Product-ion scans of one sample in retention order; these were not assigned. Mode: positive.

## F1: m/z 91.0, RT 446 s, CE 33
strong (>30%): 90.8
medium (5-30%): 72.8
weak (<5%): 62.0

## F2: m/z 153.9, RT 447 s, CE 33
strong (>30%): 135.8
medium (5-30%): 124.9 134.9
weak (<5%): 106.8 109.0 125.8 136.9 154.0

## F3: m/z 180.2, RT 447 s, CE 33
strong (>30%): 133.1 134.0 163.0
medium (5-30%): 132.0 135.0 160.9 162.0
weak (<5%): 123.0 151.0 180.1

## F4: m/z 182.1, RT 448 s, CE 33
strong (>30%): 133.0 134.0 134.9
medium (5-30%): 163.2 164.0
weak (<5%): 136.0 162.0 165.0

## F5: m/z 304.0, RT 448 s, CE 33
strong (>30%): 286.9
medium (5-30%): 199.2
weak (<5%): 110.9 285.4

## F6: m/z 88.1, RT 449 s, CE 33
strong (>30%): 88.0
medium (5-30%): 87.0

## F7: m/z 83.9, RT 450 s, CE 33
strong (>30%): 83.9
weak (<5%): 54.9

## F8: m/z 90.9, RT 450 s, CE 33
strong (>30%): 90.9
medium (5-30%): 72.8
weak (<5%): 62.0

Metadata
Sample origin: Nicotiana tabacum
Sample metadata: material: leaf; strain: White Burley; method: LC-MS positive ion mode, Thermo LTQ
Project: M-CMV infected Nicotiana tabacum
Repository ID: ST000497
